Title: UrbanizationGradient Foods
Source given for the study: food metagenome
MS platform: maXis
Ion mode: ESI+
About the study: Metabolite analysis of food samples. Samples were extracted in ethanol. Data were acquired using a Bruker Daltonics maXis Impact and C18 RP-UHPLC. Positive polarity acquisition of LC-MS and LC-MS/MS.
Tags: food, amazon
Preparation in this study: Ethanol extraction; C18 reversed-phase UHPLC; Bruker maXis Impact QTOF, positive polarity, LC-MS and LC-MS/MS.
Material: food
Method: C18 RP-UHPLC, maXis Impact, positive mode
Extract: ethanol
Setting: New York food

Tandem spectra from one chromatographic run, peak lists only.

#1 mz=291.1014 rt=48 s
strong (>30%): 84.0462 145.0325
medium (5-30%): 73.0128 130.0499 146.0343
weak (<5%): 74.0141 120.0105 147.0258

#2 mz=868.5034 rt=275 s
strong (>30%): 868.5065
weak (<5%): 644.0146

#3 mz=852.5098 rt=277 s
strong (>30%): 852.5106

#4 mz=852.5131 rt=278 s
strong (>30%): 852.5106
weak (<5%): 622.0305 644.0157

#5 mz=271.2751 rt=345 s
strong (>30%): 240.2325
medium (5-30%): 183.1749 241.2362 254.2486
weak (<5%): 95.0875 109.1001 256.2633

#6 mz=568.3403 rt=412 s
strong (>30%): 104.1082 184.0743 507.2488
medium (5-30%): 125.0003 146.9835 185.0771 508.2519 566.3247 568.3397
weak (<5%): 86.0978 258.1100 361.2760 509.2544 550.3307

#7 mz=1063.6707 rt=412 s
strong (>30%): 184.0741 520.3411 544.3406
medium (5-30%): 104.1080 483.2494 521.3441 522.3477 542.3234 543.3233 545.3448 566.3242 1063.6687
weak (<5%): 484.2527 502.3332 526.3276 546.3495 1061.6519

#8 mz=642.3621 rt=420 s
strong (>30%): 188.0927 339.2891 558.3192
medium (5-30%): 122.0619 140.0716 152.0727 170.0809 206.1049 220.0370 294.0735 340.2941 540.3110 559.3248 588.3333 606.3381
weak (<5%): 106.0657 134.0624 189.0953 250.0546 276.0642 341.2982 541.3074 560.3210 570.3195 607.3447 624.3534

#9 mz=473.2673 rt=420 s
strong (>30%): 313.2740 433.2335
medium (5-30%): 120.9675 195.0031 308.9419 314.2810 353.2575 415.2240 434.2362 449.1956
weak (<5%): 172.9514 176.9922 246.9878 431.1825 433.1596 467.2178

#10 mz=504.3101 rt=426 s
strong (>30%): 195.0037 313.2742
medium (5-30%): 176.9935 269.0403 314.2775 339.2899 363.2913 415.2243 416.2292 433.2427 459.2461
weak (<5%): 95.0858 364.2959

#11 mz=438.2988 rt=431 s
strong (>30%): 266.2847
medium (5-30%): 95.0864 98.9855 155.0111 173.0242 267.2881 284.2959 285.3003 337.2747 338.2796 364.2636 438.2966
weak (<5%): 81.0714 109.1033 147.1196 263.2397 264.2396 420.3014

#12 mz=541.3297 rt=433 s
strong (>30%): 104.1082 485.2655 539.3203
medium (5-30%): 146.9828 184.0747 339.2924 486.2688 504.3453 541.3275
weak (<5%): 86.0978 240.1009 340.2934 441.2386 475.2123 505.3502 511.7923

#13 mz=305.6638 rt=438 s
strong (>30%): 104.1087 184.0749
medium (5-30%): 91.0566 98.9866 112.9917 118.9238 125.0013 131.0040 136.9330 139.0297 149.0135 154.9437 162.9483 167.0461 172.9553 180.9584 185.0754 198.9641 216.9827 228.9811 240.1001 246.0446 258.0425

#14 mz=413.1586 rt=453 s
strong (>30%): 83.0508
medium (5-30%): 133.0652 191.0710 291.1216
weak (<5%): 84.0523 103.0580 105.0681 176.0432 179.0741 313.1087 313.2747

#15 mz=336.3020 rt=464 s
strong (>30%): 336.3019
medium (5-30%): 126.0670 139.0747 266.2844
weak (<5%): 124.0515 127.0704 140.0808 153.0901 267.2871 294.2777 308.3055 309.3095

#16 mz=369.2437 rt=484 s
strong (>30%): 191.1084 191.1441
medium (5-30%): 105.0709 133.1037 135.0803 163.1110 175.0766 175.1136 192.1122 192.1496
weak (<5%): 91.0579 117.0717 123.0841 135.0440 136.0828 149.0641 149.0976 151.1139 176.0798 313.1799 324.3359

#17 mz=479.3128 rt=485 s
strong (>30%): 479.3136
medium (5-30%): 477.3194

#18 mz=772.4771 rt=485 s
strong (>30%): 277.1808 613.4471 614.4514 631.4573
medium (5-30%): 137.0600 184.0731 231.1750 249.1859 278.1828 337.2753 338.2798 351.2187 595.4767 596.4766 615.4579 632.4625 633.4644 754.4713 772.4783
weak (<5%): 203.1804 279.1885 295.1946 306.2797 320.2248 338.2342 352.2185 736.4567 755.4716

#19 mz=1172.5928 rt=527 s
strong (>30%): 459.0534 621.1042 1172.5947
medium (5-30%): 460.0557 622.1065 623.1091
weak (<5%): 283.0202 361.0754 461.0613 552.5018 553.5084 574.4830 1010.5367 1011.5474

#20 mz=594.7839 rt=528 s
strong (>30%): 593.2778
medium (5-30%): 493.0266 533.2542 534.2629 552.5045
weak (<5%): 359.0080 492.2479

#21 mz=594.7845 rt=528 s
strong (>30%): 593.2764
medium (5-30%): 149.1343 316.9954 493.0254 497.4267 533.2553 534.2640 552.5034
weak (<5%): 189.1669

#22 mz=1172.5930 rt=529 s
strong (>30%): 459.0525 621.1046 1172.5940
medium (5-30%): 552.4999 622.1091
weak (<5%): 283.0205 361.0771 460.0528 574.4816 575.4833 623.1110 1010.5419

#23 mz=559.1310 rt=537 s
strong (>30%): 559.1313
medium (5-30%): 223.0682 225.0594 287.0093 301.0572 301.2140 357.0688
weak (<5%): 224.0616 227.0389 281.0523 283.0537 285.0138 299.0633 302.0675 355.0698 358.0732

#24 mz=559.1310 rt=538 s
strong (>30%): 559.1318
medium (5-30%): 223.0641 225.0474 227.0376 287.0103 299.0669 301.0598 357.0676
weak (<5%): 224.0608 226.0419 228.0402 266.9986 268.9961 281.0495 283.0483 285.0099 286.0095 300.0630 302.0591 355.0730 356.0636 358.0716 359.0644 373.0979 375.0798

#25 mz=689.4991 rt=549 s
strong (>30%): 689.4966
medium (5-30%): 687.4763
weak (<5%): 184.0724 381.2982 686.4545

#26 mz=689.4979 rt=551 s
strong (>30%): 689.5000
medium (5-30%): 184.0763 353.2318 687.4539

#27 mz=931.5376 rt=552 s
strong (>30%): 931.5374
medium (5-30%): 184.0754 339.2940 653.3068
weak (<5%): 929.5825

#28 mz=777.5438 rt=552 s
strong (>30%): 184.0746 277.1813 589.4485 590.4512 635.4888
medium (5-30%): 137.0601 164.0101 231.1733 249.1852 278.1854 295.1929 320.2224 351.2220 591.4506 615.5005 616.5015 619.4727 636.4948 637.4917 717.4454 730.4619 760.4954
weak (<5%): 146.9836 313.2753 597.4805 598.4976 718.4537 731.4603

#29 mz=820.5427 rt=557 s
strong (>30%): 184.0744 637.4796 638.4827 761.4729 820.5457
medium (5-30%): 146.9833 185.0764 639.4867 762.4750 817.5726
weak (<5%): 86.0985 186.0772 261.2202 559.4563 597.4931 619.4697 637.3822 763.4720 804.5663 817.5232

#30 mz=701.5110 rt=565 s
strong (>30%): 575.5031
medium (5-30%): 183.0436 184.0730 239.2370 263.2339 313.2783 337.2678 576.5079 577.5101 585.4064 699.4841
weak (<5%): 95.0864 109.1043 137.1323 149.1344
